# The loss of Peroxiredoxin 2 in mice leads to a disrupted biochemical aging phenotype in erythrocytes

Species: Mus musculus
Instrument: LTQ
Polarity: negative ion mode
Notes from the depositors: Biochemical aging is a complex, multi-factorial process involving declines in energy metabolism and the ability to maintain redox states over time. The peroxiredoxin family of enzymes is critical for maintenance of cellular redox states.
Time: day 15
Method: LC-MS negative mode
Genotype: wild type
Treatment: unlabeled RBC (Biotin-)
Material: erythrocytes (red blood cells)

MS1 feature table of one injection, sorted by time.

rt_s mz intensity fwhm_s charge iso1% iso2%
173 233.1 1.5e3 18 - - -
173 220.4 1.5e3 2 - - -
173 287.4 1.4e3 3 - - -
173 272.1 1.3e3 2 - - -
173 252.0 1.2e3 6 - - -
173 435.1 1.1e3 3 - - -
173 206.1 1.0e3 8 - - -
173 384.1 1.0e3 4 - - -
174 421.1 7.3e3 3 1 28 22
174 243.2 6.7e3 3 - - -
174 223.1 5.6e3 3 - - -
174 285.1 3.1e3 3 - - -
174 205.0 3.1e3 4 - - -
174 217.0 3.0e3 2 - - -
174 237.0 2.6e3 2 - - -
174 344.8 1.4e3 3 - - -
174 298.4 1.2e3 7 - - -
174 820.8 1.2e3 3 - - -
174 441.8 1.2e3 2 - - -
174 387.8 1.2e3 3 - - -
174 620.1 9.8e2 3 - - -
174 622.0 9.4e2 4 - - -
174 419.1 1.1e4 3 1 24 -
174 236.0 8.4e3 2 - - -
174 494.8 4.0e3 2 1 18 -
174 216.1 3.5e3 3 - - -
174 331.9 2.5e3 3 - - -
174 442.7 2.2e3 3 - - -
174 295.2 1.7e3 4 - - -
174 218.1 1.5e3 10 - - -
174 313.2 1.4e3 2 - - -
174 865.1 1.0e3 3 - - -
174 437.1 9.1e2 2 - - -
174 246.8 3.7e3 3 - - -
174 257.4 3.2e3 3 - - -
174 231.1 2.6e3 2 - - -
174 238.0 2.0e3 3 - - -
174 321.5 1.8e3 2 1 27 -
174 323.4 9.7e2 2 - - -
175 144.4 3.8e3 10 - - -
175 639.9 3.5e3 3 - - -
175 284.1 3.5e3 4 - - -
175 641.9 3.2e3 3 1 40 -
175 295.9 2.1e3 5 - - -
175 294.0 1.1e3 3 - - -
175 284.2 4.4e3 4 - - -
175 325.2 1.1e3 3 - - -
175 385.1 1.0e3 6 - - -
176 178.1 9.4e3 2 - - -
176 298.2 1.1e3 3 - - -
176 300.3 1.0e3 6 - - -
176 387.1 9.5e2 6 - - -
176 413.2 2.7e3 2 - - -
176 156.2 1.1e3 5 - - -
176 367.6 9.4e2 7 - - -
177 559.3 4.6e3 1 1 39 9
177 241.1 3.8e3 3 - - -
177 250.3 1.4e3 4 - - -
178 224.2 1.1e3 3 - - -
179 278.2 1.0e3 8 - - -
179 335.4 1.0e3 4 - - -
179 418.9 9.4e2 4 - - -
179 339.5 9.1e2 8 - - -
179 189.2 2.9e3 3 - - -
180 363.6 1.2e3 7 - - -
180 274.5 1.1e3 3 - - -
180 342.6 9.3e2 4 - - -
180 246.3 1.5e3 6 - - -
180 221.1 1.2e3 4 - - -
180 395.1 9.3e2 3 - - -
180 362.2 9.2e2 3 - - -
181 520.5 9.6e2 7 - - -
181 334.6 2.2e3 10 - - -
181 524.6 9.6e2 3 - - -
182 372.6 1.4e3 11 - - -
182 267.1 1.3e3 11 - - -
182 628.4 1.0e3 3 - - -
182 417.2 9.3e2 5 - - -
182 268.1 2.2e3 3 - - -
182 266.3 1.3e3 7 - - -
182 419.9 1.0e3 3 - - -
182 314.6 9.3e2 11 - - -
183 228.9 7.8e3 11 - - -
183 287.1 1.2e3 4 - - -
183 258.2 1.0e3 4 - - -
183 342.3 1.0e3 2 - - -
183 366.4 9.2e2 4 - - -
183 603.3 4.8e3 2 1 19 14
183 250.8 4.0e3 9 1 24 -
183 350.7 1.6e3 5 - - -
183 474.4 9.7e2 6 - - -
184 440.4 1.6e3 7 - - -
184 328.6 1.6e3 11 - - -
184 556.0 1.4e3 3 1 41 -
184 475.0 9.9e2 2 - - -
184 356.7 1.4e3 10 - - -
184 278.4 1.4e3 3 - - -
184 314.1 9.5e2 4 - - -
184 418.4 1.8e3 2 1 28 -
185 456.2 1.1e3 2 - - -
